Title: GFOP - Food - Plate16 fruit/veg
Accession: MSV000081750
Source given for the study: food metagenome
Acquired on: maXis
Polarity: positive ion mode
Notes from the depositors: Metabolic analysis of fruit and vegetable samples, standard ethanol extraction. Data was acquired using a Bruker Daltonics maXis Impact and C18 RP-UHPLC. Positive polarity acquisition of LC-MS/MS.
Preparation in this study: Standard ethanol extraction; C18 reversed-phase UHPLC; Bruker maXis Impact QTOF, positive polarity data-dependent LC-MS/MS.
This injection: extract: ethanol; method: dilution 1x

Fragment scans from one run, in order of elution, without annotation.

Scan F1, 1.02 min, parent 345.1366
119.0491, 4 | 132.0437, 5 | 136.0753, 32 | 143.1077, 5 | 183.0991, 100 | 184.1016, 9 | 188.0705, 8 | 259.1195, 7 | 284.1140, 10 | 285.0987, 5 | 302.1226, 9 | 327.1202, 8

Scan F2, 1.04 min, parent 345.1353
119.0477, 4 | 132.0441, 9 | 136.0752, 31 | 150.0568, 4 | 151.0613, 4 | 183.0988, 100 | 184.1025, 14 | 201.1224, 4 | 242.0942, 4 | 257.1003, 5 | 259.1196, 10 | 284.1131, 12 | 285.0992, 7 | 302.1262, 12 | 327.1215, 10 | 345.1320, 29

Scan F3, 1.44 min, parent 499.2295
119.0473, 4 | 147.0442, 100 | 148.0468, 16 | 150.0902, 8 | 167.1178, 18 | 168.1026, 5 | 185.1297, 6 | 218.1186, 23 | 221.1541, 6 | 235.1440, 10 | 313.1555, 74 | 314.1609, 16 | 331.1676, 8 | 367.1859, 24 | 368.1849, 9 | 499.2277, 8

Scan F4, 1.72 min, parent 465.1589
151.0396, 100 | 152.0440, 11 | 169.0490, 8 | 205.0991, 4 | 213.1224, 17 | 252.0666, 6 | 295.0794, 8 | 310.1780, 13

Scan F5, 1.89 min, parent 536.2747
149.0574, 4 | 161.1314, 8 | 167.0684, 8 | 177.0549, 27 | 205.1198, 7 | 210.0919, 7 | 214.0862, 5 | 219.1362, 5 | 223.0823, 5 | 223.1324, 5 | 229.1153, 5 | 231.1119, 6 | 232.0840, 5 | 238.1218, 4 | 241.0408, 6 | 253.1132, 16 | 263.1280, 28 | 265.1552, 29 | 271.1221, 23 | 281.1364, 100 | 282.1417, 8 | 297.1025, 5 | 315.1105, 6 | 419.1742, 6 | 475.2375, 8

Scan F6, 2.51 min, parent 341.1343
116.0697, 5 | 133.0706, 6 | 145.0197, 5 | 147.0439, 23 | 149.0601, 5 | 152.0706, 5 | 161.0679, 8 | 177.0541, 7 | 179.0829, 5 | 191.0797, 11 | 201.1259, 7 | 207.0754, 100 | 208.0799, 14 | 211.0657, 5 | 227.0749, 5 | 251.0956, 10 | 269.1023, 7 | 285.1030, 7 | 287.1183, 14 | 323.1174, 10

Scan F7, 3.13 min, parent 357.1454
137.0595, 6 | 139.0385, 4 | 145.0286, 23 | 147.0442, 100 | 148.0501, 8 | 149.0583, 7 | 177.0548, 61 | 179.0699, 9 | 195.0666, 8 | 215.0591, 6 | 218.1177, 25 | 235.1464, 6

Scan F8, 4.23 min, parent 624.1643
127.0392, 9 | 317.0656, 79 | 318.0689, 13 | 540.0062, 10 | 622.0284, 100

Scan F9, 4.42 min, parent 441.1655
105.0337, 13 | 121.1021, 5 | 133.1018, 5 | 138.0916, 5 | 139.0363, 13 | 144.0809, 100 | 145.0825, 13 | 147.0447, 6 | 158.0959, 9 | 159.1142, 5 | 165.0170, 5 | 168.0835, 5 | 186.0914, 58 | 187.0950, 7 | 203.0336, 42 | 205.0478, 5 | 221.0799, 5 | 248.1063, 7 | 265.1346, 26 | 266.1362, 6 | 301.0682, 6 | 307.1425, 10 | 439.2310, 9

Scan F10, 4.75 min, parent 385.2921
147.0439, 1 | 175.0379, 1 | 177.0540, 1 | 177.1265, 1 | 383.2765, 16 | 385.2922, 100

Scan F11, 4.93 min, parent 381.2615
119.0837, 1 | 131.0839, 1 | 133.0991, 1 | 144.1010, 1 | 145.1035, 1 | 147.0426, 1 | 190.1123, 1 | 208.1203, 1 | 222.1125, 2 | 337.2387, 1 | 351.2478, 3 | 352.2503, 1 | 379.2446, 19 | 381.2616, 100

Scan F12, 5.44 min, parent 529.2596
105.0346, 13 | 121.1021, 5 | 144.0803, 100 | 145.0831, 8 | 147.0435, 7 | 165.0900, 4 | 248.1079, 10 | 265.1332, 59 | 266.1350, 11 | 351.0868, 6 | 527.3480, 8

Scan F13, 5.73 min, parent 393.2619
109.1032, 1 | 119.0462, 1 | 123.1192, 1 | 133.0982, 1 | 139.0393, 1 | 147.0435, 3 | 177.0531, 1 | 189.0631, 1 | 205.0506, 2 | 244.0299, 1 | 315.0509, 1 | 318.0345, 2 | 333.0594, 9 | 334.0664, 2 | 335.2144, 1 | 340.0608, 1 | 343.0430, 7 | 344.0464, 1 | 358.0679, 1 | 361.0557, 17 | 362.0622, 3 | 375.2496, 1 | 376.0811, 4 | 377.0888, 1 | 379.0693, 1 | 391.1020, 12 | 391.2452, 6 | 393.2614, 100

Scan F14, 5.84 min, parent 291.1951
107.0861, 4 | 134.0599, 46 | 272.1643, 100 | 273.1673, 22

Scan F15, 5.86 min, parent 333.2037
147.0439, 11 | 203.0338, 100 | 204.0379, 12 | 333.2047, 11

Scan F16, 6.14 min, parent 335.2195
107.0855, 9 | 135.1161, 15 | 147.0441, 13 | 175.0395, 8 | 203.0335, 100 | 204.0349, 5 | 333.2051, 6 | 335.2191, 8

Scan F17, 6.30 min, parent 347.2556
121.1001, 4 | 137.0611, 9 | 139.0363, 4 | 149.0594, 8 | 153.0601, 7 | 177.0521, 7 | 193.0495, 100 | 194.0534, 13 | 195.0568, 4 | 217.0753, 5 | 345.2442, 15 | 347.2570, 12

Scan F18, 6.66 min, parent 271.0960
131.0492, 7 | 147.0439, 37 | 148.0474, 5 | 150.0543, 11 | 159.0443, 10 | 164.0703, 39 | 175.0378, 5 | 178.0868, 18 | 203.0338, 100 | 204.0370, 9

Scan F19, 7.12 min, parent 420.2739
112.0381, 9 | 122.0231, 6 | 137.0624, 3 | 140.0341, 35 | 141.0347, 5 | 147.1200, 3 | 163.0153, 3 | 212.1666, 5 | 254.1669, 3 | 335.1845, 4 | 339.2183, 11 | 355.1970, 2 | 357.2393, 7 | 417.2761, 3 | 420.2746, 100

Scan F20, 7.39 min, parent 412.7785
86.0969, 7 | 125.0001, 13 | 163.0166, 12 | 180.9572, 6 | 184.0739, 10 | 198.9683, 6 | 216.9808, 5 | 321.2118, 19 | 339.2217, 100 | 340.2224, 24 | 341.2271, 5 | 357.2326, 45 | 358.2364, 12

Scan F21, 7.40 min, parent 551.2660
211.1331, 1 | 339.2202, 2 | 357.2308, 1 | 361.2326, 2 | 433.2021, 1 | 447.2143, 1 | 449.1917, 1 | 451.2504, 2 | 463.2112, 3 | 478.3248, 1 | 479.2878, 1 | 493.2566, 3 | 504.3468, 1 | 505.3439, 1 | 520.2442, 3 | 521.1596, 1 | 521.2534, 18 | 522.2578, 6 | 523.2170, 1 | 523.2698, 6 | 524.2807, 3 | 525.2569, 1 | 533.2576, 4 | 534.2520, 1 | 535.2523, 1 | 549.3404, 1 | 549.3903, 1 | 551.2649, 100

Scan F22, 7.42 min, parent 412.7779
86.0973, 5 | 125.0007, 7 | 163.0169, 9 | 198.9679, 5 | 205.0481, 4 | 216.9785, 5 | 321.2079, 11 | 322.2141, 6 | 339.2208, 100 | 340.2241, 21 | 357.2315, 40 | 358.2324, 7

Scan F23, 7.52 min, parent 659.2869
184.0703, 3 | 363.2099, 1 | 363.2472, 1 | 461.2363, 1 | 494.2636, 2 | 495.2715, 1 | 504.3421, 2 | 506.2679, 1 | 533.2520, 4 | 534.2582, 3 | 575.2646, 5 | 576.2673, 3 | 617.2733, 1 | 618.2812, 1 | 631.2949, 3 | 632.3094, 1 | 642.2702, 1 | 657.3280, 1 | 657.3904, 1 | 657.4828, 1 | 659.2858, 100

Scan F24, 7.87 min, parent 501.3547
184.0720, 6 | 339.2223, 9 | 357.2342, 5 | 501.3553, 100

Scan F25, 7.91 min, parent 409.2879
95.0852, 4 | 107.0852, 5 | 121.1004, 5 | 124.9986, 13 | 135.1154, 5 | 137.1344, 5 | 145.1008, 6 | 163.0143, 16 | 184.0737, 10 | 198.9699, 5 | 216.9800, 4 | 259.1661, 8 | 321.2114, 18 | 339.2212, 100 | 340.2260, 15 | 357.2305, 51 | 358.2355, 10 | 409.2868, 9

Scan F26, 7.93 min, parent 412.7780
86.0974, 5 | 125.0006, 8 | 163.0161, 10 | 184.0740, 4 | 216.9774, 4 | 218.0225, 6 | 233.0453, 53 | 234.0483, 6 | 321.2104, 11 | 339.2200, 100 | 340.2239, 25 | 357.2308, 46 | 358.2347, 6

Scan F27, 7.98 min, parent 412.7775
86.0963, 7 | 125.0011, 5 | 154.9442, 5 | 163.0143, 16 | 184.0748, 8 | 321.2110, 12 | 322.2190, 4 | 339.2208, 100 | 340.2256, 19 | 357.2296, 34 | 358.2357, 10

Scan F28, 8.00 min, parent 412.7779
121.1006, 4 | 125.0006, 9 | 163.0150, 16 | 184.0746, 10 | 216.9809, 5 | 321.2116, 14 | 322.2142, 4 | 337.2105, 6 | 339.2208, 100 | 340.2231, 18 | 341.2285, 5 | 357.2301, 41 | 358.2314, 9

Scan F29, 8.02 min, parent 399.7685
147.0457, 4 | 163.0178, 7 | 203.0339, 77 | 204.0383, 9 | 221.0260, 7 | 224.0049, 4 | 225.0166, 9 | 240.0185, 31 | 249.0220, 100 | 250.0249, 7 | 258.9904, 7 | 277.0044, 13 | 295.0136, 17 | 331.2156, 6 | 339.2225, 13 | 361.1429, 9

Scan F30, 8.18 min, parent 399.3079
124.9982, 1 | 154.9442, 1 | 163.0139, 1 | 172.9536, 2 | 184.0729, 2 | 190.9655, 1 | 217.1067, 1 | 228.9811, 2 | 295.1899, 1 | 313.2083, 2 | 321.2041, 1 | 331.2166, 3 | 339.2217, 13 | 340.2272, 4 | 357.2292, 5 | 399.3075, 100

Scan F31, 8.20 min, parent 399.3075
124.9990, 5 | 136.9324, 4 | 163.0155, 3 | 172.9543, 4 | 175.0136, 15 | 210.9644, 3 | 231.0804, 6 | 321.2092, 4 | 331.2171, 9 | 339.2220, 28 | 340.2257, 5 | 357.2280, 10 | 399.3091, 100

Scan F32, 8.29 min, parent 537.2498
163.0157, 1 | 184.0737, 2 | 339.2191, 3 | 357.2308, 1 | 409.2361, 2 | 421.2094, 1 | 435.1625, 1 | 435.2186, 2 | 436.2245, 2 | 437.2364, 2 | 438.2426, 1 | 449.1992, 3 | 450.2023, 1 | 450.2384, 1 | 463.2176, 1 | 480.2101, 1 | 481.2530, 2 | 482.2598, 1 | 504.3427, 1 | 508.2094, 2 | 509.2549, 15 | 510.2577, 8 | 511.2592, 1 | 534.3384, 1 | 535.3307, 1 | 537.2502, 100

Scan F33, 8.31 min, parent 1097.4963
549.2499, 100 | 550.2529, 36 | 551.2606, 13

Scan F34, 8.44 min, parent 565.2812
419.2162, 1 | 433.2067, 1 | 447.2171, 6 | 448.2239, 2 | 464.2670, 1 | 465.2746, 1 | 477.2338, 2 | 478.2365, 1 | 491.2439, 1 | 520.2481, 17 | 521.2504, 8 | 522.2589, 1 | 533.2535, 8 | 534.2584, 4 | 535.2661, 1 | 537.2861, 4 | 538.2831, 1 | 563.2664, 1 | 565.2805, 100

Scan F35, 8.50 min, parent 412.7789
86.0976, 6 | 125.0005, 11 | 163.0163, 21 | 180.9573, 4 | 184.0749, 5 | 198.9671, 5 | 321.2080, 11 | 339.2205, 100 | 340.2245, 25 | 357.2332, 42 | 358.2359, 7

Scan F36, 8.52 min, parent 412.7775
86.0971, 7 | 125.0004, 10 | 163.0167, 13 | 180.9560, 4 | 184.0720, 9 | 198.9657, 6 | 216.9767, 5 | 321.2105, 15 | 339.2209, 100 | 340.2227, 22 | 341.2253, 4 | 357.2323, 49 | 358.2349, 10

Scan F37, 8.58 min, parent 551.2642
461.2060, 5 | 476.2187, 6 | 493.2582, 5 | 494.2612, 4 | 521.2530, 30 | 522.2579, 13 | 523.2655, 8 | 533.2551, 26 | 534.2541, 10 | 548.2338, 10 | 549.2507, 100 | 551.2653, 89

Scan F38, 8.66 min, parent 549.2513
184.0751, 6 | 493.2659, 6 | 494.2699, 5 | 521.2523, 22 | 522.2491, 11 | 533.2549, 5 | 547.2322, 27 | 549.2505, 100

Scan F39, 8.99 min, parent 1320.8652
184.0734, 92 | 185.0767, 5 | 786.6014, 100 | 787.6047, 46 | 788.6085, 12

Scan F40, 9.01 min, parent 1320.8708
184.0734, 100 | 185.0765, 5 | 786.6011, 88 | 787.6047, 41 | 788.6086, 11

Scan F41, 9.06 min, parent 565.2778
420.2292, 24 | 421.2330, 10 | 447.2162, 6 | 449.2366, 6 | 452.2240, 5 | 460.2274, 10 | 461.2365, 9 | 462.2389, 8 | 475.2523, 8 | 477.2238, 8 | 477.2577, 10 | 488.2189, 6 | 492.2141, 19 | 493.2585, 16 | 494.2582, 9 | 503.2450, 84 | 504.2479, 23 | 505.2290, 12 | 506.2281, 7 | 521.2546, 70 | 522.2584, 24 | 523.2532, 9 | 533.2536, 100 | 534.2579, 38 | 535.2605, 5 | 537.2504, 30 | 538.2529, 12 | 563.2650, 5

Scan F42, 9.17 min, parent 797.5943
146.9828, 12 | 184.0731, 100 | 185.0750, 6 | 504.3452, 4 | 603.5394, 5 | 604.5360, 4 | 625.5155, 11 | 749.5093, 10 | 786.5999, 10 | 787.5978, 8

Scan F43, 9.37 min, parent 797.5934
146.9814, 9 | 184.0730, 100 | 185.0747, 7 | 504.3397, 7 | 603.5380, 9 | 625.5203, 8 | 749.5084, 10 | 750.5164, 5 | 786.6000, 15 | 787.6022, 7

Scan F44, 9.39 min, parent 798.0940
146.9814, 9 | 184.0734, 100 | 185.0764, 6 | 504.3403, 6 | 603.5351, 7 | 625.5117, 7 | 749.5038, 10 | 786.5996, 13 | 787.5992, 8

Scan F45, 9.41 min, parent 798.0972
146.9814, 13 | 184.0734, 100 | 504.3489, 6 | 603.5392, 6 | 625.5186, 8 | 749.5129, 9 | 786.5970, 14 | 787.6065, 6

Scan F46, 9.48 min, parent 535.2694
184.0752, 7 | 339.2236, 8 | 435.2474, 3 | 447.2146, 6 | 463.2949, 3 | 504.3461, 6 | 506.2370, 3 | 507.2732, 10 | 508.2843, 5 | 533.2543, 9 | 535.2720, 100

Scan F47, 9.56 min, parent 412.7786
163.0153, 14 | 184.0733, 6 | 321.2097, 12 | 337.1997, 6 | 339.2201, 100 | 340.2230, 16 | 357.2314, 35 | 358.2343, 7

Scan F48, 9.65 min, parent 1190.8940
146.9802, 8 | 184.0735, 100 | 185.0771, 7 | 625.5166, 10 | 749.5107, 16 | 750.5117, 6 | 786.6019, 55 | 787.6046, 24 | 788.6132, 6 | 808.5833, 70 | 809.5880, 32 | 810.5864, 7

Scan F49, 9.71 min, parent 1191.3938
146.9816, 7 | 184.0729, 100 | 185.0763, 5 | 625.5164, 8 | 749.5096, 16 | 750.5118, 6 | 786.5997, 54 | 787.6027, 22 | 788.6096, 8 | 808.5826, 70 | 809.5861, 34 | 810.5903, 8

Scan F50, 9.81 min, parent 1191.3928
146.9811, 10 | 184.0731, 100 | 185.0758, 5 | 625.5176, 7 | 749.5090, 17 | 750.5091, 6 | 786.6013, 57 | 787.6053, 23 | 788.6066, 7 | 808.5827, 69 | 809.5864, 30 | 810.5916, 8

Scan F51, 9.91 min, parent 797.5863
146.9817, 12 | 184.0732, 100 | 185.0746, 7 | 504.3443, 8 | 603.5311, 5 | 625.5172, 8 | 626.5230, 5 | 749.5078, 10 | 750.5089, 5 | 786.6030, 13 | 787.6079, 10
